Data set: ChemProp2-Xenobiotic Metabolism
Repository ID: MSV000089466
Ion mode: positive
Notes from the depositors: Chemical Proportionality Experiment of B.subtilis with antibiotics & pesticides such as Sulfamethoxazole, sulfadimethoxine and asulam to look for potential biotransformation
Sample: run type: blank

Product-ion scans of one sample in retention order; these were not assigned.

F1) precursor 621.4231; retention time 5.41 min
        m/z Rel. Int. %
-----------------------
    74.0971         100
   147.1856           9
   183.1624          48
   185.1594          12

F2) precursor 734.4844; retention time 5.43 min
        m/z Rel. Int. %
-----------------------
    74.0970         100
   147.1857          14
   183.1624          51
   184.1660           3
   185.1593          48
   217.2528           5
   294.2240           4

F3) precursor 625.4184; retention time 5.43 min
        m/z Rel. Int. %
-----------------------
    74.0971         100
    75.1003           3
   147.1857          10
   183.1625          27
   185.1593          36
   217.9080           4

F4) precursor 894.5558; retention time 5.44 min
        m/z Rel. Int. %
-----------------------
    74.0970          93
   147.1856          17
   183.1624         100
   185.1595          32
   292.2275           6
   294.2242           5
   401.2948          20
   403.2913          24
   405.2853           8

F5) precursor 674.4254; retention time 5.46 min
        m/z Rel. Int. %
-----------------------
    74.0971         100
    80.9482           4
   147.1856           8
   183.1624          63
   185.1595          12
   292.2287           4

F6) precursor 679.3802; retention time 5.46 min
        m/z Rel. Int. %
-----------------------
    74.0971          60
    96.0787           7
   132.0552         100
   134.0524          18
   147.1856           5
   183.1623          20
   185.1596           4
   205.1447          14
   220.2463           4
   241.1214          13
   243.1182           6
   350.1866           6
   352.1852           8

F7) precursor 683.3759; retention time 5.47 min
        m/z Rel. Int. %
-----------------------
    74.0971         100
    75.1008           5
    96.0789          12
   132.0552          91
   134.0523          82
   139.0328           4
   147.1856           9
   183.1622          19
   185.1589          20
   205.1445          14
   207.1415          17
   241.1211           6
   243.1177          20
   245.1151           9
   282.8927           5
   303.3099           9
   303.3472           7
   352.1850          10
   354.1808           8

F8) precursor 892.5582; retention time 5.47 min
        m/z Rel. Int. %
-----------------------
    74.0971          71
   147.1855          15
   183.1624         100
   185.1595          15
   217.2336           7
   292.2287           9
   401.2935          23
   403.2907          16

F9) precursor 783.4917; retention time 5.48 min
        m/z Rel. Int. %
-----------------------
    74.0971          97
   147.1857          15
   183.1624         100
   184.1661           3
   185.1592          12
   292.2269           8
   294.2235           4
   401.2938           9
   403.2899          10

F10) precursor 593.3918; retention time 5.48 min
        m/z Rel. Int. %
-----------------------
    73.9426           5
    74.0971         100
    80.9488           6
   183.1625          46
   185.1601           9
   303.3129           8
   303.3488           6

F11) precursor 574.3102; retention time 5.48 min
        m/z Rel. Int. %
-----------------------
    70.9293           4
    74.0971         100
    89.9577           5
    96.0787          12
   132.0552          50
   134.0522          72
   147.1844           5
   185.1582          10
   207.1412          12
   222.8625           7
   243.1171           9
   303.3199          14
   330.0845           5

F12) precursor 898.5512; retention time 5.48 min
        m/z Rel. Int. %
-----------------------
    74.0971         100
   132.0558           4
   147.1856          21
   168.1493           4
   183.1624          64
   184.1654           7
   185.1591          63
   294.2255           5
   303.3110           6
   303.3515           6
   383.0928           4
   403.2903          18
   405.2860          18
   407.2810           4
   658.8332           3

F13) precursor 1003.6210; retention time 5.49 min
        m/z Rel. Int. %
-----------------------
    74.0971          65
   147.1855          16
   183.1624         100
   184.1657           3
   185.1594          28
   292.2268           8
   294.2242           4
   303.3151           7
   401.2939          25
   403.2921          32
   405.2892           4

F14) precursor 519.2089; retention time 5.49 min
        m/z Rel. Int. %
-----------------------
    74.0971         100
   147.1859           3
   183.1615          13
   227.2501           3
   232.2118           3
   303.3278           7

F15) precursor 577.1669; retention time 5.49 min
        m/z Rel. Int. %
-----------------------
    74.0970         100
   183.1628           7
   247.9707           7
   303.3309          11
   472.2311           5

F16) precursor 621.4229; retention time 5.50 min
        m/z Rel. Int. %
-----------------------
    74.0971         100
   147.1857           9
   183.1624          53
   185.1592          13

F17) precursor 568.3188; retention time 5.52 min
        m/z Rel. Int. %
-----------------------
    74.0971          68
    89.0602           4
    96.0789           9
   132.0552         100
   183.1626          11
   205.1441           7
   219.2456           3
   241.1207           8

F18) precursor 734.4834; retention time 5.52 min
        m/z Rel. Int. %
-----------------------
    74.0970         100
   147.1855          12
   183.1623          50
   184.1660           3
   185.1593          47
   294.2250           4

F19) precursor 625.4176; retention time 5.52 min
        m/z Rel. Int. %
-----------------------
    74.0971         100
   147.1856           8
   183.1623          25
   185.1593          34

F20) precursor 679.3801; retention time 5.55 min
        m/z Rel. Int. %
-----------------------
    74.0971          59
    96.0790          11
   132.0552         100
   134.0523          19
   147.1857           4
   183.1623          23
   185.1596           5
   205.1442          16
   207.1413           3
   241.1207          16
   243.1183           7
   350.1874           9
   352.1851           6

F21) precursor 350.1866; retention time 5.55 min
        m/z Rel. Int. %
-----------------------
    74.0970         100
    96.0788          16
   132.0551          73

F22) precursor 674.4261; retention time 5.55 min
        m/z Rel. Int. %
-----------------------
    74.0971         100
   147.1853           9
   183.1624          73
   185.1586          14

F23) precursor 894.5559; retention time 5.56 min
        m/z Rel. Int. %
-----------------------
    74.0971          89
   147.1856          16
   183.1623         100
   185.1594          32
   220.2490           3
   292.2284           8
   294.2252           6
   401.2936          16
   403.2913          26
   405.2878           5

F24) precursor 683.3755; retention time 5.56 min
        m/z Rel. Int. %
-----------------------
    70.9300           4
    74.0970         100
    96.0786          10
   132.0553          99
   134.0522          87
   147.1855           5
   183.1621          20
   185.1596          18
   205.1438          13
   207.1406          15
   241.1205           7
   241.1873           4
   243.1177          17
   245.1143           6
   348.8210           4
   352.1816          12
   354.1790           9
   456.7810           4

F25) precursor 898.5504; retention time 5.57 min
        m/z Rel. Int. %
-----------------------
    74.0971         100
    75.1003           4
   132.0561           5
   147.1855          18
   183.1625          80
   184.1658           4
   185.1594          70
   210.1745           3
   217.2272           6
   217.2534          24
   294.2259           8
   303.3125           4
   303.3479           5
   334.1732           4
   403.2908          18
   405.2873          13
   407.2903           4
   502.5121           3
   755.8971           4

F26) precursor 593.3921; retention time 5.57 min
        m/z Rel. Int. %
-----------------------
    74.0970         100
   147.1855           7
   183.1621          40
   185.1597          14
   303.3395           5

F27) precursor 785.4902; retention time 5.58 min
        m/z Rel. Int. %
-----------------------
    74.0970         100
   147.1855          17
   150.0731           3
   183.1624          78
   185.1595          40
   292.2260           5
   294.2250           4
   401.2935           7
   403.2878           8
   405.2879           4
   647.4060           3

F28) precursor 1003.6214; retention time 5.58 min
        m/z Rel. Int. %
-----------------------
    74.0971          63
   147.1854          11
   154.9440           3
   183.1623         100
   185.1591          31
   203.9676           4
   217.9750          20
   292.2275           5
   294.2238           4
   303.3206           4
   401.2939          26
   403.2907          36
   405.2873           4

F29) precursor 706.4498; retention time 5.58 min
        m/z Rel. Int. %
-----------------------
    57.0706           4
    74.0971         100
   132.0546           5
   147.1852           6
   183.1622          24
   185.1589          26
   187.1107           5
   303.3401           6
   315.1947           7
   354.3838           4
   594.6888           5

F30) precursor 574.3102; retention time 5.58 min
        m/z Rel. Int. %
-----------------------
    74.0971         100
    96.0788          13
   100.8634           6
   132.0554          54
   134.0520          76
   185.1588          13
   207.1402           7
   303.3328          21

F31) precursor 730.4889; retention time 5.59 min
        m/z Rel. Int. %
-----------------------
    74.0971         100
   147.1857          14
   183.1624          86
   185.1593          18
   292.2280           5

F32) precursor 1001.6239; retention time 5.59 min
        m/z Rel. Int. %
-----------------------
    74.0971          54
   133.1783           3
   147.1853          14
   148.0172           3
   183.1622         100
   185.1591          14
   197.0877           3
   218.2246          23
   277.8703           4
   292.2273          11
   401.2940          39
   403.2910          20
   482.5711           4

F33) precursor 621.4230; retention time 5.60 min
        m/z Rel. Int. %
-----------------------
    74.0970         100
   147.1857          10
   183.1623          54
   185.1593          13

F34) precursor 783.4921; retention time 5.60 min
        m/z Rel. Int. %
-----------------------
    74.0970         100
   147.1858          18
   167.1514           4
   183.1624          95
   185.1602          16
   292.2296           4
   319.8474           3
   401.2945           8
   403.2919           8
   557.6130           4
   660.7960           4

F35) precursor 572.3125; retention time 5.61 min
        m/z Rel. Int. %
-----------------------
    74.0970          98
    96.0788          18
   132.0552         100
   134.0521          66
   147.1859           5
   183.1615           8
   185.1594           9
   205.1438          11
   207.1405           7
   212.1991           3
   241.1205           4
   243.1187           7
   303.3420           5

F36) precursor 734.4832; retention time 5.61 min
        m/z Rel. Int. %
-----------------------
    74.0970         100
   147.1856          13
   183.1624          54
   184.1660           3
   185.1593          52
   217.2566           4
   294.2256           4

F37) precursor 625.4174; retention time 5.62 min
        m/z Rel. Int. %
-----------------------
    74.0971         100
    75.1003           3
   147.1856           9
   183.1625          24
   185.1594          33

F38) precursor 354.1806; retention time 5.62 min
        m/z Rel. Int. %
-----------------------
    57.0706           4
    67.0088           4
    74.0971         100
    96.0788          19
   132.0553          19
   134.0523          39
   181.2058           5
   217.7477          27
   250.0506           4
   303.3198           6

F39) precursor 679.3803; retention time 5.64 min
        m/z Rel. Int. %
-----------------------
    74.0970          60
    96.0788          10
   132.0552         100
   134.0522          19
   147.1861           3
   183.1626          18
   185.1591           5
   205.1445          17
   207.1412           4
   241.1207          14
   243.1181           5
   350.1866           8
   352.1843           8

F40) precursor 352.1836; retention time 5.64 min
        m/z Rel. Int. %
-----------------------
    74.0970         100
    96.0788          20
   132.0551          49
   134.0522          22

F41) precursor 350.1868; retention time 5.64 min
        m/z Rel. Int. %
-----------------------
    74.0971         100
    96.0787          18
   132.0552          73
   217.7791          13

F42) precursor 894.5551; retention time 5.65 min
        m/z Rel. Int. %
-----------------------
    74.0971          85
   147.1856          16
   183.1623         100
   185.1594          35
   292.2278           6
   294.2239           4
   401.2935          14
   403.2913          22
   405.2886           3

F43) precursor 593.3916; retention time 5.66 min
        m/z Rel. Int. %
-----------------------
    62.9043           5
    74.0971         100
    85.9185           4
   147.1861           6
   183.1630          49
   185.1588          13
   217.2539          31
   303.3428           9

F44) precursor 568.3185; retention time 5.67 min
        m/z Rel. Int. %
-----------------------
    57.0707           5
    74.0971          67
    96.0787          10
   132.0552         100
   183.1617          11
   205.1446           8
   241.1210           9

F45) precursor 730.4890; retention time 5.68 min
        m/z Rel. Int. %
-----------------------
    74.0971         100
   147.1858          14
   183.1624          90
   185.1593          18
   292.2286           5

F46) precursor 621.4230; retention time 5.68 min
        m/z Rel. Int. %
-----------------------
    74.0971         100
   147.1857          10
   183.1624          52
   185.1593          13

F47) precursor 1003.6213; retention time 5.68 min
        m/z Rel. Int. %
-----------------------
    74.0972          61
   147.1855          15
   183.1625         100
   185.1591          33
   217.8816          11
   217.9074          25
   292.2286           9
   303.3367          11
   401.2938          23
   403.2930          34
   524.7344           6

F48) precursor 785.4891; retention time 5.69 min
        m/z Rel. Int. %
-----------------------
    74.0971         100
   102.9895           5
   119.0503           6
   147.1853          16
   150.8370           6
   183.1622          83
   185.1595          32
   274.6984           5
   359.3785           5
   373.4206           5
   403.2902           9
   406.8940           5
   631.1766           6

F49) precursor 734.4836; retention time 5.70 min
        m/z Rel. Int. %
-----------------------
    74.0971         100
    75.1002           3
   147.1857          14
   183.1623          51
   184.1657           3
   185.1593          48
   294.2247           3

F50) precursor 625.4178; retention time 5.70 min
        m/z Rel. Int. %
-----------------------
    74.0971         100
   147.1855          11
   183.1623          28
   185.1593          39

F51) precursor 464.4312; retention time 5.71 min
        m/z Rel. Int. %
-----------------------
    57.0705          10
    74.0970         100
   217.7522          20
   303.3186           8
